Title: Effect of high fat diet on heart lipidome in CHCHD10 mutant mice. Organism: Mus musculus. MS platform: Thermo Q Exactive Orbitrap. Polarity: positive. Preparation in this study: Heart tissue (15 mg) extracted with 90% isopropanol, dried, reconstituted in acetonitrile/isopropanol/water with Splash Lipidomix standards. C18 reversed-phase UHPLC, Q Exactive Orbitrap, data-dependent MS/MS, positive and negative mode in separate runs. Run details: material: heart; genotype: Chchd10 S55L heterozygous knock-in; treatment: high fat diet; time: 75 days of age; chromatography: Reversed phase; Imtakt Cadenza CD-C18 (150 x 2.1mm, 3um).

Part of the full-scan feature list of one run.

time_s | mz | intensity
1359 | 1051.841 | 5.5e5
1359 | 808.703 | 5.5e5
1359 | 900.742 | 4.7e5
1359 | 712.632 | 4.5e5
1359 | 395.352 | 3.4e5
1359 | 895.738 | 3.3e5
1359 | 802.686 | 3.3e5
1360 | 337.273 | 3.4e6
1360 | 341.305 | 3.3e6
1360 | 781.458 | 3.2e6
1360 | 833.472 | 2.9e6
1360 | 633.581 | 2.7e6
1360 | 1034.814 | 2.2e6
1360 | 634.541 | 2.1e6
1360 | 599.464 | 2.1e6
1360 | 874.722 | 1.6e6
1360 | 787.666 | 1.3e6
1360 | 369.336 | 1.2e6
1360 | 676.658 | 1.2e6
1360 | 370.404 | 9.6e5
1360 | 813.687 | 9.6e5
1360 | 816.705 | 9.2e5
1360 | 651.590 | 6.0e5
1360 | 982.784 | 5.2e5
1360 | 1180.910 | 4.9e5
1360 | 387.289 | 4.3e5
1360 | 759.634 | 4.1e5
1360 | 590.585 | 4.1e5
1360 | 550.629 | 3.9e5
1360 | 859.487 | 3.8e5
1360 | 548.541 | 3.1e5
1360 | 838.627 | 2.6e5
1361 | 620.706 | 3.5e6
1361 | 685.612 | 3.1e6
1361 | 702.638 | 2.1e6
1361 | 339.289 | 1.8e6
1361 | 639.649 | 7.3e5
1361 | 934.805 | 6.8e5
1361 | 658.647 | 6.7e5
1361 | 712.682 | 6.2e5
1361 | 1014.786 | 6.1e5
1361 | 310.310 | 4.1e5
1361 | 782.684 | 4.1e5
1361 | 643.530 | 3.6e5
1361 | 536.575 | 3.0e5
1361 | 675.535 | 2.6e5
1361 | 1054.817 | 2.6e5
1363 | 720.650 | 2.0e6
1363 | 798.680 | 4.0e5
1363 | 482.405 | 2.7e5
1364 | 609.581 | 3.7e6
1364 | 565.554 | 3.0e6
1364 | 591.571 | 2.7e6
1364 | 583.566 | 2.4e6
1364 | 751.765 | 2.0e6
1364 | 694.681 | 1.6e6
1364 | 708.697 | 1.3e6
1364 | 1010.813 | 9.5e5
1364 | 587.504 | 8.9e5
1364 | 682.670 | 7.1e5
1364 | 1042.818 | 6.9e5
1364 | 782.570 | 6.6e5
1364 | 855.743 | 6.4e5
1364 | 806.570 | 5.9e5
1364 | 912.764 | 5.6e5
1364 | 672.626 | 5.4e5
1364 | 1008.797 | 3.2e5
1364 | 907.777 | 2.7e5
1364 | 264.268 | 2.6e5
1364 | 1040.804 | 2.6e5
1365 | 737.748 | 2.5e6
1365 | 651.534 | 2.2e6
1365 | 1058.833 | 1.6e6
1365 | 661.612 | 1.6e6
1365 | 792.553 | 1.2e6
1365 | 723.732 | 9.7e5
1365 | 614.623 | 9.1e5
1365 | 678.639 | 8.2e5
1365 | 608.633 | 8.1e5
1365 | 837.730 | 5.5e5
1365 | 606.553 | 5.5e5
1365 | 340.292 | 4.1e5
1365 | 881.758 | 4.0e5
1365 | 383.330 | 3.9e5
1365 | 1041.805 | 3.6e5
1365 | 742.613 | 3.5e5
1365 | 813.617 | 3.1e5
1365 | 713.682 | 2.9e5
1365 | 809.584 | 2.8e5
1365 | 696.613 | 2.7e5
1366 | 1032.821 | 1.7e6
1366 | 916.796 | 7.6e5
1366 | 629.586 | 4.5e5
1366 | 760.644 | 4.2e5
1366 | 613.518 | 3.1e5
1366 | 990.788 | 2.6e5
1367 | 635.596 | 1.8e6
1367 | 617.585 | 9.7e5
1367 | 1128.315 | 9.0e5
1367 | 626.606 | 7.3e5
1367 | 944.739 | 4.9e5
1367 | 548.475 | 3.7e5
1367 | 991.792 | 3.2e5
1367 | 670.597 | 2.5e5
1368 | 872.711 | 3.8e6
1368 | 652.624 | 7.3e5
1368 | 1171.749 | 4.9e5
1368 | 600.588 | 3.9e5
1368 | 856.747 | 3.7e5
1368 | 819.530 | 3.4e5
1368 | 853.495 | 3.3e5
1368 | 607.507 | 3.0e5
1368 | 797.704 | 2.8e5
1370 | 704.690 | 5.8e5
1370 | 1018.818 | 3.1e5
1371 | 682.635 | 7.5e5
1371 | 835.486 | 7.3e5
1371 | 1028.802 | 5.9e5
1371 | 852.517 | 3.9e5
1371 | 384.420 | 3.5e5
1371 | 656.617 | 2.6e5
1372 | 684.613 | 1.5e6
1373 | 828.650 | 2.8e6
1373 | 834.717 | 7.7e5
1373 | 636.554 | 5.5e5
1373 | 699.594 | 3.9e5
1373 | 1172.757 | 3.7e5
1374 | 653.663 | 1.9e6
1374 | 754.670 | 1.9e6
1374 | 696.686 | 1.2e6
1374 | 794.620 | 9.7e5
1374 | 860.733 | 9.0e5
1374 | 662.947 | 7.8e5
1374 | 726.696 | 6.1e5
1374 | 653.549 | 5.8e5
1374 | 820.846 | 3.2e5
1374 | 793.613 | 3.0e5
1374 | 645.543 | 2.6e5
1375 | 664.660 | 2.8e6
1375 | 646.649 | 2.1e6
1375 | 737.645 | 1.6e6
1375 | 892.717 | 1.0e6
1375 | 708.649 | 6.6e5
1375 | 876.801 | 6.3e5
1375 | 1182.927 | 5.5e5
1375 | 874.787 | 5.0e5
1375 | 866.778 | 4.4e5
1375 | 902.815 | 4.3e5
1375 | 1030.818 | 4.3e5
1375 | 850.784 | 3.7e5
1375 | 752.560 | 3.5e5
1375 | 853.515 | 3.4e5
1375 | 904.833 | 3.1e5
1375 | 660.952 | 3.1e5
1375 | 633.529 | 3.0e5
1375 | 776.558 | 3.0e5
1375 | 855.704 | 2.9e5
1375 | 900.800 | 2.9e5
1375 | 972.857 | 2.7e5
1375 | 714.587 | 2.7e5
1377 | 1068.348 | 4.1e6
1377 | 615.534 | 1.5e6
1377 | 713.644 | 1.3e6
1377 | 711.629 | 1.3e6
1377 | 736.644 | 1.1e6
1377 | 730.670 | 1.0e6
1377 | 1034.813 | 9.0e5
1377 | 710.630 | 9.0e5
1377 | 838.746 | 3.3e5
1377 | 1036.820 | 3.0e5
1377 | 736.060 | 2.9e5
1377 | 676.999 | 2.9e5
1378 | 728.654 | 9.5e5
1378 | 782.644 | 8.3e5
1378 | 338.341 | 7.5e5
1378 | 1004.804 | 7.2e5
1378 | 810.718 | 7.1e5
1378 | 871.735 | 6.2e5
1378 | 549.487 | 6.0e5
1378 | 784.659 | 5.3e5
1378 | 737.057 | 5.1e5
1378 | 969.836 | 4.6e5
1378 | 829.695 | 4.1e5
1378 | 632.529 | 3.4e5
1378 | 883.774 | 2.9e5
1378 | 1189.763 | 2.8e5
1379 | 687.628 | 2.6e6
1379 | 704.655 | 1.3e6
1379 | 762.661 | 1.1e6
1379 | 1042.820 | 9.6e5
1379 | 857.756 | 3.4e5
1379 | 389.305 | 3.1e5
1379 | 537.536 | 3.0e5
1379 | 698.628 | 2.8e5
1380 | 809.491 | 4.2e6
1380 | 722.665 | 2.0e6
1380 | 889.769 | 9.3e5
1380 | 863.753 | 7.9e5
1380 | 919.816 | 6.8e5
1380 | 915.783 | 6.1e5
